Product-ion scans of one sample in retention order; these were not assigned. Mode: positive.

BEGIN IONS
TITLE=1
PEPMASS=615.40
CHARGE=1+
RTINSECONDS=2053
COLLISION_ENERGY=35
221.20 10
233.14 4
285.21 8
286.16 21
299.39 5
377.29 11
523.33 100
579.33 5
597.31 36
END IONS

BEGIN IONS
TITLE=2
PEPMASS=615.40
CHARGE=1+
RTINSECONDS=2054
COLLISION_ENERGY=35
221.16 7
271.22 6
286.21 21
287.22 19
378.26 12
390.36 7
454.27 11
480.24 6
523.61 44
524.43 100
580.44 9
588.13 8
597.85 19
598.51 67
END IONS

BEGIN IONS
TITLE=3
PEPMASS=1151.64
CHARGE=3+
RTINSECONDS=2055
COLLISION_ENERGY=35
1082.83 16
1118.21 13
1139.74 15
1140.35 14
1223.98 13
1224.77 15
1445.57 16
1446.47 16
1480.20 16
1489.11 100
1489.89 51
1490.60 41
1545.64 15
1546.69 15
END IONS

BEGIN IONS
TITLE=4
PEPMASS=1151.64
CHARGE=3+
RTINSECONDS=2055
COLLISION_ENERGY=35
1082.32 23
1112.03 15
1133.74 23
1139.63 39
1167.28 16
1223.70 19
1290.39 16
1479.96 55
1480.81 17
1488.81 100
1489.68 18
1537.01 17
1545.52 49
1588.85 21
END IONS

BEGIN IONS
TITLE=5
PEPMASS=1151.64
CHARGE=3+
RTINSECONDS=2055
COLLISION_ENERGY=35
458.98 7
976.78 7
1026.39 10
1082.51 10
1140.25 32
1223.87 12
1224.63 10
1388.44 10
1445.90 17
1446.73 7
1480.74 27
1489.05 42
1489.91 100
1546.09 20
END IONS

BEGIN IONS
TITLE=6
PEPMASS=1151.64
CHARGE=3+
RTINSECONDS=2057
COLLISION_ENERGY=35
1025.82 14
1082.49 17
1117.94 18
1140.11 32
1223.96 16
1388.05 14
1445.56 26
1446.46 24
1480.49 22
1488.68 40
1489.30 81
1490.05 100
1491.08 19
1546.09 22
END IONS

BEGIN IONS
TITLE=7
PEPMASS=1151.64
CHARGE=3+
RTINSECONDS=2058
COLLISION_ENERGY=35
976.16 11
1082.23 12
1117.62 16
1133.85 23
1139.77 36
1223.64 29
1387.90 21
1388.65 12
1445.29 25
1480.19 34
1488.78 100
1536.46 13
1545.38 33
1589.06 15
END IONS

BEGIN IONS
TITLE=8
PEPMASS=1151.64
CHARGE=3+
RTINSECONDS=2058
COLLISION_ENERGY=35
1026.07 8
1082.50 7
1118.17 6
1140.23 33
1224.65 17
1280.56 6
1388.23 8
1388.96 6
1446.04 17
1480.97 23
1488.90 14
1489.84 100
1546.33 8
1589.74 8
END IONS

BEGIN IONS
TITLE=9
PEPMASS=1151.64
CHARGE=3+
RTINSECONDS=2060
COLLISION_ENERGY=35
1025.99 17
1082.88 14
1118.02 13
1139.95 21
1224.57 26
1388.95 12
1445.42 19
1446.40 21
1480.05 13
1481.04 14
1489.11 94
1490.13 100
1545.70 21
1546.71 14
END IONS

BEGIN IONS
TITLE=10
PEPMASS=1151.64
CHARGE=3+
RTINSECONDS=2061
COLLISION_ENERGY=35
989.45 17
1042.47 18
1059.38 16
1082.03 15
1117.77 40
1139.60 57
1223.71 25
1436.40 42
1445.31 33
1479.68 58
1480.51 20
1488.70 100
1489.40 36
1545.31 16
END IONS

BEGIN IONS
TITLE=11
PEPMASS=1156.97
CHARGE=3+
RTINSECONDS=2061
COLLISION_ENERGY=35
475.13 13
976.18 15
1023.33 18
1025.84 15
1082.22 21
1117.92 14
1145.26 14
1224.04 35
1387.92 18
1445.80 16
1480.21 20
1488.83 100
1489.49 65
1496.79 16
END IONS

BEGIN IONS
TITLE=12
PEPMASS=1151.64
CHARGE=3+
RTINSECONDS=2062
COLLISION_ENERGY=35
976.53 9
1026.35 11
1083.30 8
1140.28 40
1224.81 9
1388.26 9
1388.98 12
1445.68 11
1446.39 11
1480.61 19
1481.30 10
1489.64 100
1490.47 26
1546.56 10
END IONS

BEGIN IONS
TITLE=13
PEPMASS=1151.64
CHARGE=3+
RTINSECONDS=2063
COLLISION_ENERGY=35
1025.88 25
1082.39 19
1117.94 24
1140.16 29
1223.88 24
1224.77 18
1388.00 19
1445.72 33
1480.16 22
1488.71 62
1489.38 99
1490.19 100
1545.74 21
1589.31 16
END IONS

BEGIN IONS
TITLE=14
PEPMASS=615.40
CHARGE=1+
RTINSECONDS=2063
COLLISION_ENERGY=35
221.24 14
233.12 8
272.96 5
285.06 6
286.18 17
297.13 5
363.33 6
377.26 12
407.33 7
439.28 6
453.49 6
523.32 100
579.39 11
597.32 76
END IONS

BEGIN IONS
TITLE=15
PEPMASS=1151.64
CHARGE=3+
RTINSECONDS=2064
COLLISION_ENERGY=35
1025.92 12
1082.42 13
1118.01 10
1139.97 26
1223.95 11
1280.45 7
1344.64 8
1388.32 11
1445.67 9
1480.51 24
1488.66 8
1489.42 100
1546.21 12
1589.01 6
END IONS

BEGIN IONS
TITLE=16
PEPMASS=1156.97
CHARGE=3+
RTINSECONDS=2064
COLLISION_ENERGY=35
475.14 8
1025.41 9
1082.30 15
1117.67 14
1145.23 12
1223.94 12
1280.23 8
1387.97 13
1419.35 9
1445.20 11
1480.06 13
1488.47 8
1489.20 100
1496.49 13
END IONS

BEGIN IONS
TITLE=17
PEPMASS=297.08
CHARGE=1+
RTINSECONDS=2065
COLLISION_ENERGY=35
279.21 8
281.05 100
END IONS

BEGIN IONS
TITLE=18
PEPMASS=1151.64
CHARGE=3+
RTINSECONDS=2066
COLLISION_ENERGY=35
1082.41 13
1117.90 13
1140.05 24
1223.93 13
1224.74 13
1388.04 12
1446.19 14
1480.01 13
1480.68 11
1489.12 100
1489.94 53
1490.71 24
1545.62 12
1589.98 10
END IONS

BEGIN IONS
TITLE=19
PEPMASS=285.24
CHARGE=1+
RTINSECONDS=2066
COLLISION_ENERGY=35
129.34 15
129.96 100
193.05 8
203.23 20
211.57 22
212.17 47
222.99 7
243.17 10
249.14 7
254.22 7
257.05 12
267.13 53
268.17 19
269.10 16
END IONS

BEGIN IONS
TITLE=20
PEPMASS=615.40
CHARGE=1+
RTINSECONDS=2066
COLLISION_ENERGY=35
221.18 19
233.20 10
285.13 9
286.23 34
299.43 9
377.27 22
389.26 9
407.30 7
523.32 90
541.35 8
579.32 15
583.41 7
587.21 7
597.33 100
END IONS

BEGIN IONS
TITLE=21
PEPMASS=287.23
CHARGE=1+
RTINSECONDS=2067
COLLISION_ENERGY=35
132.07 16
173.19 7
182.18 7
185.24 8
199.30 8
200.23 13
213.10 13
227.21 8
229.31 26
231.13 11
241.31 12
251.32 9
269.18 100
287.10 14
END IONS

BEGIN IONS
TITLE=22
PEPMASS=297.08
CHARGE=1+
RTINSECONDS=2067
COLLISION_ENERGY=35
279.19 5
281.16 100
END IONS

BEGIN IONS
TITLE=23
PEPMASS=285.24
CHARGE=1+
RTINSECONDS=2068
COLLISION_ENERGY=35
129.90 100
130.99 8
193.19 8
203.14 26
211.23 13
212.02 34
213.01 8
225.06 7
239.15 12
241.14 8
266.16 22
267.15 64
268.15 34
269.10 17
END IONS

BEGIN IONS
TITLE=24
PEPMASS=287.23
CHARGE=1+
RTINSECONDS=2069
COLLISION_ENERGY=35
86.19 9
130.05 6
132.06 12
173.20 8
182.17 7
200.10 15
213.08 9
227.28 5
229.22 19
231.14 8
241.27 16
259.23 5
269.18 100
287.15 7
END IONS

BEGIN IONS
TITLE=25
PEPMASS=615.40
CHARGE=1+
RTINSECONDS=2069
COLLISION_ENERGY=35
221.16 14
233.17 9
247.08 7
285.25 8
286.25 18
287.32 8
311.29 7
377.19 22
389.36 13
407.26 8
523.33 63
579.30 17
596.80 18
597.42 100
END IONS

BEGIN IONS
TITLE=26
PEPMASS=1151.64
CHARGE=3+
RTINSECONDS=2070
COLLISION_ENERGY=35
976.15 10
1082.34 11
1139.77 22
1167.41 14
1224.01 9
1280.51 10
1387.65 8
1388.33 23
1445.68 22
1479.94 14
1480.65 16
1488.40 10
1489.19 100
1545.25 8
END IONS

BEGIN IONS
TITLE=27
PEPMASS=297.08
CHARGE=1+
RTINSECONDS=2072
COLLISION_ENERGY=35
279.17 9
281.06 100
END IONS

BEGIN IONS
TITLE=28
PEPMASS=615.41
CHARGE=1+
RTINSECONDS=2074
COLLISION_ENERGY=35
221.21 9
233.11 5
286.28 8
303.20 4
309.30 4
351.31 5
377.48 7
389.37 6
393.40 4
407.35 5
454.33 6
523.33 35
579.42 12
597.37 100
END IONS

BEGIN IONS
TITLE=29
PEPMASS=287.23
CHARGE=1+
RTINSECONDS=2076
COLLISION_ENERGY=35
132.08 8
171.11 8
173.06 10
189.21 5
191.22 7
200.15 10
211.17 5
213.11 17
227.10 9
229.24 15
231.18 12
241.23 11
251.29 7
269.22 100
END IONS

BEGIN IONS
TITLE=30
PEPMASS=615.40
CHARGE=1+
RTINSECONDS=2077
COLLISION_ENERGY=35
221.14 8
233.30 9
285.19 9
286.29 7
303.18 9
313.46 8
407.15 9
454.02 10
505.44 7
523.43 49
579.40 20
597.31 100
598.34 9
606.22 10
END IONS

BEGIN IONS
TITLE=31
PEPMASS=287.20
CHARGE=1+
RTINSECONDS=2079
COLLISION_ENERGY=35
132.08 12
173.27 10
182.17 7
185.17 9
191.17 8
200.23 11
213.19 11
227.21 11
229.14 18
230.98 12
241.24 19
251.22 9
269.20 100
287.18 7
END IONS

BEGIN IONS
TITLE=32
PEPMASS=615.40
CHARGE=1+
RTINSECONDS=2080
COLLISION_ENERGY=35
221.25 10
285.37 6
286.32 8
289.32 6
313.14 6
350.95 7
389.10 8
407.40 7
439.23 7
523.43 34
568.92 7
579.20 20
587.24 6
597.27 100
END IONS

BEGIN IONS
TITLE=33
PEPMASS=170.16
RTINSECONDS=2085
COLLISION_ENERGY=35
58.01 70
59.02 100
60.10 42
84.05 18
92.04 15
110.18 23
112.09 19
123.97 18
128.18 17
129.04 47
140.71 47
142.10 42
152.19 59
153.07 21
END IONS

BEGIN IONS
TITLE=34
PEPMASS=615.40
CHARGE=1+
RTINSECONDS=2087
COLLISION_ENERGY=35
221.27 12
233.23 9
286.25 7
311.27 5
327.22 5
377.12 9
389.38 11
399.30 6
407.23 9
454.30 8
466.15 5
523.35 42
579.40 20
597.26 100
END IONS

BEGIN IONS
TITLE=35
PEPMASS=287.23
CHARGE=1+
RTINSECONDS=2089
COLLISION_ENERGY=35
86.03 16
130.13 13
132.12 19
182.18 17
200.25 22
205.01 10
213.23 13
228.25 9
229.20 26
231.13 13
241.14 18
251.21 12
269.19 100
287.13 15
END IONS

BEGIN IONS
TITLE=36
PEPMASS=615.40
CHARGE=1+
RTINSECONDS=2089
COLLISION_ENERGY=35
209.27 7
221.18 6
233.21 14
286.29 6
377.40 6
378.54 5
393.30 6
395.17 5
407.24 7
454.30 9
523.35 34
579.28 10
597.28 100
606.06 8
END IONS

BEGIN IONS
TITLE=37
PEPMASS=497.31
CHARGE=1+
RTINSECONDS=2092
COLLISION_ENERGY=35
317.39 11
335.38 22
351.31 16
369.35 14
377.25 12
387.21 7
405.24 10
419.32 11
425.29 8
431.43 10
443.33 100
461.28 56
478.70 7
479.34 73
END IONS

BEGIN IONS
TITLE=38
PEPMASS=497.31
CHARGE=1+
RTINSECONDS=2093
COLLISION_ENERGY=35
261.26 8
317.38 13
333.31 6
335.33 21
351.21 15
369.34 12
377.15 11
387.31 8
405.27 10
419.37 10
431.31 9
443.28 100
461.23 52
479.28 84
END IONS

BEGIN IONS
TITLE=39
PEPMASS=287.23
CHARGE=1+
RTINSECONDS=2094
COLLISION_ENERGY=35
86.05 12
130.18 15
132.12 25
182.09 20
200.20 31
213.12 13
228.16 9
229.30 24
231.09 15
241.19 34
251.24 11
259.09 9
269.20 100
287.17 15
END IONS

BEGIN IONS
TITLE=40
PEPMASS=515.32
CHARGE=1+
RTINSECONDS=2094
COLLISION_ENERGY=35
353.19 22
413.29 6
424.83 8
425.65 6
433.63 9
452.23 9
469.14 9
470.05 6
478.97 8
496.55 6
497.17 100
498.42 13
505.81 22
506.57 6
END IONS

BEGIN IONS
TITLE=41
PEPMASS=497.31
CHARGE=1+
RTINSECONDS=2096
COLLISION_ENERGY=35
303.29 7
317.30 9
335.25 20
351.25 12
369.35 12
377.32 12
387.33 8
405.25 8
419.35 10
425.28 7
431.40 9
443.26 100
461.35 59
479.25 82
END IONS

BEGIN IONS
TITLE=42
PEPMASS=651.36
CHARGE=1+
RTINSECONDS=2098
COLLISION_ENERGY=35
387.51 8
421.04 9
488.46 6
489.26 10
539.34 5
569.31 10
583.62 6
605.12 5
605.84 9
615.30 18
633.19 100
633.93 7
639.28 9
641.68 14
END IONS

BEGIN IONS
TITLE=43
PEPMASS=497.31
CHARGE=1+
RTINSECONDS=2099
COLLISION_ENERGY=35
243.14 6
317.38 12
335.33 20
351.21 18
369.32 13
377.28 11
405.34 10
419.24 10
425.22 8
431.43 9
443.33 100
450.93 6
461.32 56
479.28 96
END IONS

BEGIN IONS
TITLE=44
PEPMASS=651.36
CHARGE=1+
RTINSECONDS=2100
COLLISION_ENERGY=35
303.20 7
309.11 6
326.64 5
414.12 6
471.33 12
488.85 6
489.55 10
499.40 6
514.20 10
561.20 8
615.33 18
623.38 6
632.56 20
633.37 100
END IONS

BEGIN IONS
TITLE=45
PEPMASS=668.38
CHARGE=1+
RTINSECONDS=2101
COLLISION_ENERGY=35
327.21 37
405.16 11
471.25 62
488.28 13
488.94 24
505.52 14
506.41 21
601.30 10
632.66 10
633.28 47
636.73 12
649.76 52
650.60 100
658.86 27
END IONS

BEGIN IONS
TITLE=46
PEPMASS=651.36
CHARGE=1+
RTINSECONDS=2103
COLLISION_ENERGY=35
327.05 15
339.32 7
471.36 19
489.74 6
501.24 8
514.30 12
519.05 8
586.50 6
591.29 7
592.70 8
605.20 10
606.01 11
615.16 10
633.36 100
END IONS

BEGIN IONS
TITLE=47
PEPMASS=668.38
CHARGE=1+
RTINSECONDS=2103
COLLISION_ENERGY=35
235.08 12
309.51 18
327.08 30
425.67 10
471.29 66
487.74 10
488.62 37
489.29 10
506.41 19
632.24 15
633.18 66
650.12 100
650.94 55
659.93 13
END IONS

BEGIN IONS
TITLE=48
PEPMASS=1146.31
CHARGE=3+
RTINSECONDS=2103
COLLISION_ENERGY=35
976.26 13
1082.02 12
1082.74 15
1118.21 17
1134.63 14
1223.59 12
1224.29 19
1274.19 12
1280.45 14
1388.40 17
1445.97 27
1480.23 31
1489.10 100
1489.88 28
END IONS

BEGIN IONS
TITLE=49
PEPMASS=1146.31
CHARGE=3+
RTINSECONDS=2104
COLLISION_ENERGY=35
1025.86 22
1082.70 19
1117.90 19
1134.71 14
1167.44 15
1224.01 23
1224.94 15
1280.52 13
1389.05 15
1446.26 30
1480.06 15
1489.03 98
1489.98 100
1490.92 21
END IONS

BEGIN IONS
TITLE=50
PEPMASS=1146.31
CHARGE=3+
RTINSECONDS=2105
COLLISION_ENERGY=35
976.01 9
1082.17 13
1128.62 14
1134.25 10
1344.84 11
1387.60 10
1436.27 12
1436.92 22
1445.63 25
1446.74 10
1480.11 96
1488.90 100
1489.94 11
1545.35 12
END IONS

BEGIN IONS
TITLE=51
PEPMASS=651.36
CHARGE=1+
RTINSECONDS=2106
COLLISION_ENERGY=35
235.36 9
326.97 8
471.23 9
484.22 6
488.54 11
489.35 8
605.02 8
614.85 9
615.62 6
619.16 8
633.17 100
633.83 15
635.28 7
642.48 13
END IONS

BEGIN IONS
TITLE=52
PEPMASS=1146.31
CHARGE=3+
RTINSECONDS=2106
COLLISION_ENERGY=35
976.78 11
1025.96 10
1082.47 12
1117.95 12
1118.68 8
1134.85 12
1167.52 8
1224.19 15
1224.90 9
1388.55 18
1446.35 20
1480.74 29
1489.03 37
1489.90 100
END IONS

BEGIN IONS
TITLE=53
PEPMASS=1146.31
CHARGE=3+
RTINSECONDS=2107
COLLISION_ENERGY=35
976.60 8
991.32 7
1026.30 7
1082.39 14
1083.34 8
1118.22 7
1223.92 10
1224.78 12
1280.32 7
1388.04 12
1445.86 11
1479.98 9
1488.74 30
1489.78 100
END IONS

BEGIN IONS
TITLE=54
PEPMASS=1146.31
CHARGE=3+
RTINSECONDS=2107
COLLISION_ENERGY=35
1026.28 11
1082.45 15
1118.00 12
1134.75 9
1167.42 9
1223.86 10
1224.58 12
1388.15 10
1445.50 11
1446.15 13
1480.24 14
1481.00 10
1488.74 15
1489.53 100
END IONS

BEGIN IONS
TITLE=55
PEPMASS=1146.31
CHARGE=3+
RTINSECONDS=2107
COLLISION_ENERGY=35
977.26 9
1082.59 11
1118.28 9
1119.19 11
1135.41 18
1168.19 11
1224.60 16
1281.32 8
1389.25 10
1446.87 17
1480.63 15
1481.38 35
1489.54 27
1490.56 100
END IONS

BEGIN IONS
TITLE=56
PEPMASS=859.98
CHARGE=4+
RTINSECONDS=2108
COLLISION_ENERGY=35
548.14 11
574.91 15
716.45 15
767.14 13
813.76 15
897.02 27
932.68 40
976.35 20
993.03 100
994.30 13
1025.47 14
1026.25 18
1030.81 11
1082.24 17
END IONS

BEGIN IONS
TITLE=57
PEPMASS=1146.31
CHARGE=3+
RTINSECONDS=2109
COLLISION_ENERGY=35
976.36 13
1025.83 15
1082.13 17
1083.14 14
1118.05 18
1167.99 12
1224.39 21
1280.55 10
1388.50 15
1445.92 17
1481.11 14
1488.75 33
1489.59 100
1490.69 41
END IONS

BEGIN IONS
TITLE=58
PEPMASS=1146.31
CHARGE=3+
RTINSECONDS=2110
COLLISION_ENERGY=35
442.84 10
1053.65 10
1134.52 18
1223.73 24
1280.31 13
1363.14 9
1387.70 13
1436.40 16
1445.39 10
1479.71 100
1480.56 11
1488.77 75
1489.62 10
1536.63 12
END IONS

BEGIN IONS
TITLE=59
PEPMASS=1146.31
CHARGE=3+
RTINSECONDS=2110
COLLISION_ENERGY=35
1025.88 14
1026.80 8
1082.90 18
1118.05 12
1134.86 16
1167.57 8
1224.07 17
1224.86 11
1280.88 15
1388.84 12
1446.10 25
1480.82 32
1489.13 45
1489.99 100
END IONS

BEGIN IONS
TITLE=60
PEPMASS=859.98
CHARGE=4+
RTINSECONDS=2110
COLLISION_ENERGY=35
460.94 13
574.92 16
716.41 36
743.92 19
813.79 20
823.57 15
897.28 54
932.66 59
963.93 13
976.30 32
993.02 100
1003.48 21
1025.70 39
1082.25 15
END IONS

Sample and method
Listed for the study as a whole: Physcomitrium patens, blank sample
Mass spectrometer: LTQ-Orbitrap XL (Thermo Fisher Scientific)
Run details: treatment: control; organism: Physcomitrium patens; strain: Gransden; tissue: gametophore
Project: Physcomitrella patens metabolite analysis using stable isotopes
